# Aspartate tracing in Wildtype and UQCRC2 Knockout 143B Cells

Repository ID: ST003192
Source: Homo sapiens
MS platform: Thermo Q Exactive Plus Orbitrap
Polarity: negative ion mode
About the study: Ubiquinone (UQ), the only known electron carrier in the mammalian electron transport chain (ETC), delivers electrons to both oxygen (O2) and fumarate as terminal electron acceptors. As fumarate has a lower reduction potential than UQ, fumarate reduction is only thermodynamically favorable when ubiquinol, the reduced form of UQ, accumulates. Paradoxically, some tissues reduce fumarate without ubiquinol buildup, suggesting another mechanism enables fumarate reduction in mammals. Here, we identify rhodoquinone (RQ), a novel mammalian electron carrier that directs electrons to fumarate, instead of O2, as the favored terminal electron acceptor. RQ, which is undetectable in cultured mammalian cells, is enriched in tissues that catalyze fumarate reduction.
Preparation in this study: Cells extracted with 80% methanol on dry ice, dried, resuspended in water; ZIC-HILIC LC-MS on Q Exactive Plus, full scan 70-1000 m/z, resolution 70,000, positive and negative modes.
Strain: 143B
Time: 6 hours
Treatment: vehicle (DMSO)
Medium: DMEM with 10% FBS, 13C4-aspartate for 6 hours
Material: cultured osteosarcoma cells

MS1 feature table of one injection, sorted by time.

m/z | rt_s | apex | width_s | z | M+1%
369.110 | 412 | 9.0e4 | 26 | - | -
413.136 | 412 | 5.0e4 | 25 | 1 | 12
77.968 | 412 | 4.8e4 | 106 | - | -
125.899 | 412 | 4.7e4 | 6 | - | -
258.014 | 412 | 4.0e4 | 26 | - | -
170.089 | 412 | 2.6e4 | 17 | - | -
139.006 | 414 | 1.2e5 | 39 | - | -
203.051 | 414 | 7.1e4 | 23 | - | -
81.044 | 414 | 3.5e4 | 33 | - | -
93.000 | 414 | 2.8e4 | 65 | - | -
113.096 | 414 | 2.7e4 | 10 | - | -
154.050 | 414 | 2.4e4 | 9 | - | -
183.065 | 414 | 2.4e4 | 6 | - | -
156.138 | 414 | 2.4e4 | 7 | - | -
107.035 | 415 | 1.8e5 | 7 | - | -
121.051 | 415 | 4.9e4 | 7 | - | -
146.965 | 415 | 4.2e4 | 23 | - | -
165.055 | 415 | 3.5e4 | 26 | - | -
139.112 | 415 | 2.8e4 | 20 | - | -
152.001 | 417 | 7.4e4 | 19 | - | -
157.116 | 417 | 6.9e4 | 6 | - | -
336.898 | 417 | 4.4e4 | 22 | - | -
356.027 | 417 | 3.6e4 | 14 | - | -
184.061 | 417 | 3.3e4 | 22 | - | -
242.103 | 417 | 3.0e4 | 25 | - | -
99.924 | 417 | 2.7e4 | 10 | - | -
132.029 | 417 | 2.6e4 | 10 | - | -
130.058 | 417 | 2.6e4 | 7 | - | -
413.998 | 417 | 2.5e4 | 14 | - | -
184.097 | 417 | 2.5e4 | 7 | - | -
406.902 | 417 | 8.0e4 | 22 | 1 | 30
308.057 | 417 | 5.9e4 | 32 | - | -
599.133 | 417 | 3.9e4 | 14 | 1 | 60
163.039 | 418 | 1.9e5 | 17 | 1 | 11
139.006 | 418 | 1.0e5 | 4 | - | -
232.924 | 418 | 9.5e4 | 44 | - | -
168.077 | 418 | 7.4e4 | 17 | - | -
151.075 | 418 | 4.2e4 | 73 | - | -
361.140 | 418 | 4.0e4 | 10 | 1 | 14
125.898 | 418 | 4.0e4 | 10 | - | -
217.991 | 418 | 3.8e4 | 7 | - | -
272.883 | 418 | 3.8e4 | 59 | - | -
134.060 | 418 | 3.6e4 | 13 | - | -
235.953 | 418 | 3.5e4 | 55 | - | -
196.028 | 418 | 3.3e4 | 13 | - | -
225.054 | 418 | 3.2e4 | 19 | - | -
253.997 | 418 | 3.1e4 | 19 | - | -
144.065 | 418 | 3.0e4 | 36 | - | -
775.270 | 418 | 3.0e4 | 10 | - | -
198.113 | 418 | 2.9e4 | 10 | - | -
133.086 | 418 | 2.8e4 | 13 | - | -
215.092 | 418 | 2.7e4 | 17 | - | -
602.152 | 418 | 2.6e4 | 13 | - | -
403.555 | 418 | 2.6e4 | 17 | 2 | 55
153.054 | 418 | 2.6e4 | 36 | - | -
511.113 | 418 | 2.6e4 | 22 | 1 | 21
432.009 | 418 | 2.5e4 | 14 | - | -
177.091 | 418 | 2.4e4 | 6 | - | -
139.039 | 418 | 2.3e4 | 20 | - | -
405.104 | 418 | 1.8e5 | 17 | - | -
421.078 | 418 | 9.4e4 | 19 | - | -
300.025 | 418 | 8.2e4 | 20 | - | -
586.178 | 418 | 6.0e4 | 11 | 1 | 31
265.044 | 419 | 1.6e5 | 17 | 1 | 8
594.211 | 419 | 1.5e5 | 16 | 1 | 27
564.183 | 419 | 1.2e5 | 13 | 1 | 43
119.049 | 419 | 1.1e5 | 19 | - | -
110.974 | 419 | 7.4e4 | 99 | - | -
157.128 | 419 | 7.2e4 | 54 | - | -
259.129 | 419 | 7.1e4 | 16 | - | -
598.134 | 419 | 5.3e4 | 13 | - | -
174.946 | 419 | 4.1e4 | 22 | - | -
192.102 | 419 | 4.1e4 | 78 | - | -
114.935 | 419 | 4.0e4 | 20 | - | -
137.939 | 419 | 3.8e4 | 39 | - | -
181.062 | 419 | 3.2e4 | 10 | - | -
313.931 | 419 | 3.1e4 | 30 | - | -
427.086 | 419 | 3.1e4 | 20 | - | -
99.080 | 419 | 2.7e4 | 33 | - | -
192.910 | 419 | 2.7e4 | 9 | - | -
229.071 | 419 | 2.7e4 | 23 | - | -
90.026 | 419 | 2.4e4 | 10 | - | -
419.055 | 420 | 3.1e4 | 17 | 1 | 23
220.046 | 421 | 1.1e5 | 21 | 1 | 18
383.111 | 421 | 7.6e4 | 17 | 1 | 24
400.099 | 421 | 6.7e4 | 13 | - | -
216.098 | 421 | 4.2e4 | 13 | - | -
174.954 | 421 | 4.1e4 | 33 | - | -
406.107 | 421 | 4.0e4 | 17 | - | -
149.044 | 421 | 4.0e4 | 20 | - | -
153.991 | 421 | 3.1e4 | 6 | - | -
767.239 | 421 | 2.4e4 | 6 | - | -
417.060 | 421 | 7.7e4 | 16 | - | -
423.102 | 421 | 3.5e4 | 20 | 1 | 36
586.163 | 421 | 2.6e4 | 14 | 1 | 49
238.025 | 421 | 2.4e4 | 19 | - | -
78.958 | 422 | 1.0e5 | 113 | - | -
140.070 | 422 | 1.0e5 | 151 | - | -
139.006 | 422 | 9.6e4 | 17 | - | -
355.033 | 422 | 7.2e4 | 13 | - | -
